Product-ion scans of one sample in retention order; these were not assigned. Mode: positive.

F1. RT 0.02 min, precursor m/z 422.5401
| m/z | rel. int. |
|---|---|
| 56.9685 | 10 |
| 98.9792 | 10 |
| 100.9901 | 9 |
| 131.0008 | 75 |
| 149.0117 | 100 |
| 167.0235 | 45 |
| 289.9445 | 8 |
| 413.9707 | 9 |

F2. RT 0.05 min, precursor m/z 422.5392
| m/z | rel. int. |
|---|---|
| 98.9761 | 8 |
| 112.9906 | 10 |
| 131.0017 | 62 |
| 149.0113 | 100 |
| 151.0080 | 8 |
| 167.0221 | 72 |
| 223.0450 | 11 |
| 247.9391 | 8 |
| 351.9581 | 12 |
| 413.9877 | 9 |

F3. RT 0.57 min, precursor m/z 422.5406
| m/z | rel. int. |
|---|---|
| 98.9741 | 9 |
| 112.9910 | 18 |
| 131.0015 | 65 |
| 149.0126 | 100 |
| 167.0214 | 60 |
| 259.0076 | 9 |
| 297.9911 | 12 |
| 331.9574 | 10 |
| 393.9624 | 14 |
| 415.9709 | 15 |

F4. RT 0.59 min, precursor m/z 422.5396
| m/z | rel. int. |
|---|---|
| 125.9919 | 7 |
| 131.0010 | 100 |
| 149.0118 | 95 |
| 167.0221 | 49 |
| 377.0131 | 10 |
| 393.9786 | 12 |

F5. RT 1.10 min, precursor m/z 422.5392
| m/z | rel. int. |
|---|---|
| 112.9912 | 11 |
| 131.0016 | 69 |
| 132.0034 | 10 |
| 137.0098 | 11 |
| 149.0119 | 100 |
| 167.0214 | 69 |
| 185.0358 | 12 |
| 223.0503 | 14 |
| 393.9710 | 15 |
| 413.9734 | 10 |

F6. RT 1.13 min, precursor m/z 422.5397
| m/z | rel. int. |
|---|---|
| 98.9751 | 12 |
| 100.9916 | 9 |
| 112.9906 | 12 |
| 131.0013 | 49 |
| 132.0057 | 8 |
| 149.0121 | 100 |
| 167.0235 | 52 |
| 203.0233 | 8 |
| 228.9810 | 9 |
| 393.9644 | 13 |

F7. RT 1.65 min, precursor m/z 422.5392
| m/z | rel. int. |
|---|---|
| 112.9913 | 12 |
| 116.9868 | 9 |
| 125.9909 | 8 |
| 131.0011 | 75 |
| 149.0120 | 100 |
| 167.0224 | 52 |
| 331.9549 | 8 |
| 393.9673 | 9 |

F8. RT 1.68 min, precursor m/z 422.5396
| m/z | rel. int. |
|---|---|
| 98.9750 | 14 |
| 112.9910 | 19 |
| 116.9863 | 13 |
| 119.0022 | 10 |
| 131.0012 | 70 |
| 149.0123 | 100 |
| 167.0221 | 55 |
| 191.0250 | 8 |
| 393.9724 | 11 |

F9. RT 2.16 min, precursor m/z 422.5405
| m/z | rel. int. |
|---|---|
| 98.9761 | 20 |
| 131.0007 | 88 |
| 149.0105 | 100 |
| 167.0220 | 66 |
| 185.0323 | 12 |
| 221.0338 | 11 |
| 223.0506 | 15 |
| 289.9412 | 11 |
| 329.9589 | 11 |
| 393.9709 | 11 |

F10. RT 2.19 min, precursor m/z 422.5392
| m/z | rel. int. |
|---|---|
| 112.9883 | 12 |
| 131.0014 | 77 |
| 149.0114 | 100 |
| 167.0234 | 43 |
| 207.0094 | 8 |
| 223.0492 | 12 |
| 277.0621 | 11 |
| 393.9728 | 16 |
| 413.9807 | 10 |

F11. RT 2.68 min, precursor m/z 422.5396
| m/z | rel. int. |
|---|---|
| 98.9731 | 8 |
| 116.9863 | 8 |
| 131.0021 | 78 |
| 132.0043 | 8 |
| 149.0112 | 100 |
| 167.0232 | 67 |
| 288.9886 | 8 |
| 331.9590 | 8 |
| 393.9708 | 18 |
| 415.9708 | 8 |

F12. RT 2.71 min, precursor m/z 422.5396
| m/z | rel. int. |
|---|---|
| 100.9900 | 9 |
| 112.9915 | 20 |
| 131.0014 | 100 |
| 149.0117 | 93 |
| 153.0077 | 9 |
| 167.0229 | 43 |
| 331.9492 | 9 |
| 393.9660 | 12 |
| 413.9733 | 9 |

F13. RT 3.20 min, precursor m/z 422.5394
| m/z | rel. int. |
|---|---|
| 98.9757 | 10 |
| 112.9912 | 18 |
| 131.0011 | 100 |
| 149.0114 | 77 |
| 167.0224 | 53 |
| 289.9452 | 7 |
| 317.9949 | 8 |
| 331.9532 | 12 |
| 377.0150 | 12 |
| 393.9757 | 10 |

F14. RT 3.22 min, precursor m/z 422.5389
| m/z | rel. int. |
|---|---|
| 112.9900 | 8 |
| 131.0015 | 82 |
| 149.0116 | 100 |
| 167.0217 | 53 |
| 223.0470 | 13 |
| 289.9471 | 7 |
| 353.9580 | 8 |
| 393.9694 | 9 |
| 413.9755 | 11 |
| 415.9806 | 9 |

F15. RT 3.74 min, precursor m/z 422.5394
| m/z | rel. int. |
|---|---|
| 100.9912 | 8 |
| 112.9906 | 12 |
| 131.0006 | 97 |
| 149.0116 | 100 |
| 167.0213 | 36 |
| 185.0353 | 9 |
| 223.0495 | 8 |
| 270.0078 | 8 |
| 331.9512 | 10 |
| 393.9684 | 11 |

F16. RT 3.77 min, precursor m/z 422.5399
| m/z | rel. int. |
|---|---|
| 98.9772 | 7 |
| 112.9907 | 14 |
| 116.9862 | 7 |
| 131.0013 | 69 |
| 149.0116 | 100 |
| 167.0220 | 57 |
| 203.0219 | 11 |
| 331.9500 | 9 |
| 351.9595 | 7 |
| 393.9666 | 8 |

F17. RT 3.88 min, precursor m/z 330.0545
| m/z | rel. int. |
|---|---|
| 108.0441 | 86 |
| 131.0017 | 59 |
| 149.0129 | 56 |
| 149.0572 | 38 |
| 156.0111 | 72 |
| 156.0758 | 100 |
| 164.9823 | 73 |
| 167.0262 | 43 |
| 177.0089 | 54 |
| 189.0064 | 40 |

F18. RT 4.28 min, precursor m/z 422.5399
| m/z | rel. int. |
|---|---|
| 98.9765 | 12 |
| 112.9928 | 16 |
| 131.0015 | 68 |
| 134.9946 | 11 |
| 149.0108 | 100 |
| 167.0229 | 64 |
| 221.0309 | 9 |
| 223.0520 | 11 |
| 331.9503 | 14 |
| 415.9742 | 11 |

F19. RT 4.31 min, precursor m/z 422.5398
| m/z | rel. int. |
|---|---|
| 98.9757 | 9 |
| 131.0007 | 84 |
| 149.0114 | 100 |
| 167.0215 | 44 |
| 239.0500 | 9 |
| 277.0529 | 10 |
| 329.9595 | 8 |
| 393.9715 | 8 |
| 413.9765 | 11 |
| 415.9691 | 10 |

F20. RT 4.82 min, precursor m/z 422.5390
| m/z | rel. int. |
|---|---|
| 98.9749 | 16 |
| 119.0009 | 11 |
| 131.0015 | 97 |
| 134.9943 | 10 |
| 149.0119 | 100 |
| 167.0220 | 69 |
| 223.0481 | 11 |
| 393.9625 | 10 |
| 413.9713 | 10 |

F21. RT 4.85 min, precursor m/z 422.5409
| m/z | rel. int. |
|---|---|
| 98.9760 | 18 |
| 131.0015 | 83 |
| 149.0117 | 100 |
| 167.0220 | 43 |
| 223.0482 | 9 |
| 415.9762 | 13 |

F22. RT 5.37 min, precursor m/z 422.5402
| m/z | rel. int. |
|---|---|
| 112.9881 | 8 |
| 131.0010 | 57 |
| 149.0113 | 100 |
| 167.0217 | 55 |
| 223.0468 | 15 |
| 240.9962 | 11 |
| 297.3716 | 9 |
| 351.9564 | 9 |
| 369.1588 | 10 |

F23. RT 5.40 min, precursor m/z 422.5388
| m/z | rel. int. |
|---|---|
| 98.9770 | 16 |
| 100.9899 | 14 |
| 119.0029 | 13 |
| 131.0013 | 100 |
| 149.0110 | 94 |
| 167.0211 | 73 |
| 221.0346 | 12 |
| 223.0446 | 14 |

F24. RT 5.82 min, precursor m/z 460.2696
| m/z | rel. int. |
|---|---|
| 91.0542 | 4 |
| 107.0847 | 9 |
| 111.0437 | 3 |
| 119.0854 | 100 |
| 120.0882 | 10 |
| 133.0633 | 6 |
| 135.0804 | 71 |
| 136.0842 | 5 |
| 149.0139 | 3 |
| 281.1422 | 3 |

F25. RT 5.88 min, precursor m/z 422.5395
| m/z | rel. int. |
|---|---|
| 131.0012 | 93 |
| 149.0106 | 100 |
| 167.0212 | 31 |
| 415.9727 | 14 |

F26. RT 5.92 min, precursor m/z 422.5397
| m/z | rel. int. |
|---|---|
| 131.0014 | 79 |
| 149.0119 | 100 |
| 167.0225 | 66 |
| 205.0357 | 11 |
| 221.0345 | 13 |
| 393.9688 | 17 |

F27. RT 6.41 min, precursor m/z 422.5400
| m/z | rel. int. |
|---|---|
| 98.9751 | 19 |
| 131.0012 | 100 |
| 149.0119 | 83 |
| 167.0223 | 54 |
| 351.9550 | 12 |

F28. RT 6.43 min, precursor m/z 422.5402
| m/z | rel. int. |
|---|---|
| 98.9782 | 16 |
| 131.0022 | 97 |
| 135.0004 | 23 |
| 149.0110 | 100 |
| 167.0222 | 61 |
| 205.0378 | 17 |
| 311.9495 | 15 |

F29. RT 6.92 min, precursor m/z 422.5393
| m/z | rel. int. |
|---|---|
| 131.0007 | 96 |
| 149.0112 | 100 |
| 167.0230 | 51 |
| 321.1492 | 15 |
| 393.9635 | 13 |
| 415.9661 | 11 |

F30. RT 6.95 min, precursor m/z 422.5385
| m/z | rel. int. |
|---|---|
| 112.9903 | 28 |
| 131.0016 | 90 |
| 135.0051 | 19 |
| 149.0113 | 100 |
| 167.0216 | 56 |
| 223.0512 | 28 |
| 393.9716 | 25 |

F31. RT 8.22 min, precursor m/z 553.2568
| m/z | rel. int. |
|---|---|
| 419.1822 | 4 |
| 550.6268 | 20 |
| 551.6309 | 15 |
| 553.2570 | 100 |

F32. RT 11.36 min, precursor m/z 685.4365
| m/z | rel. int. |
|---|---|
| 132.9866 | 5 |
| 135.0031 | 13 |
| 179.0277 | 6 |
| 193.0413 | 4 |
| 685.4355 | 100 |

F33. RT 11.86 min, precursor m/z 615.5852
| m/z | rel. int. |
|---|---|
| 129.9906 | 3 |
| 132.9897 | 6 |
| 135.0021 | 9 |
| 179.0312 | 11 |
| 184.9767 | 6 |
| 297.0035 | 3 |
| 346.9762 | 3 |
| 615.5804 | 100 |

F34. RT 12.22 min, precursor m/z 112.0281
| m/z | rel. int. |
|---|---|
| 57.9376 | 28 |
| 59.9323 | 69 |
| 72.9403 | 40 |
| 93.0221 | 30 |
| 97.0097 | 100 |
| 98.0074 | 46 |
| 101.9493 | 49 |
| 102.9559 | 31 |
| 106.0158 | 59 |
| 107.0136 | 32 |

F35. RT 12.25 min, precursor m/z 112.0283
| m/z | rel. int. |
|---|---|
| 56.9658 | 46 |
| 59.9328 | 48 |
| 72.9386 | 42 |
| 82.9809 | 33 |
| 90.9488 | 56 |
| 93.0209 | 98 |
| 97.0108 | 100 |
| 99.9474 | 58 |
| 101.9485 | 38 |
| 106.0139 | 31 |

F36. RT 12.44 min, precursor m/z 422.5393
| m/z | rel. int. |
|---|---|
| 98.9759 | 12 |
| 116.9855 | 10 |
| 131.0019 | 55 |
| 149.0111 | 100 |
| 167.0218 | 52 |
| 247.9072 | 12 |
| 289.9415 | 9 |
| 291.9313 | 11 |
| 393.9705 | 15 |
| 413.9836 | 9 |

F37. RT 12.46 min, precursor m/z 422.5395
| m/z | rel. int. |
|---|---|
| 98.9752 | 16 |
| 112.9916 | 18 |
| 131.0010 | 100 |
| 149.0122 | 100 |
| 167.0218 | 54 |
| 206.9059 | 12 |
| 215.9022 | 10 |
| 331.9514 | 12 |
| 393.9672 | 13 |
| 415.9753 | 13 |

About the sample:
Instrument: maXis
Sample: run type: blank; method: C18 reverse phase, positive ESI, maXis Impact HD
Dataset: GFOP - Food - Plate1-26;28
Accession: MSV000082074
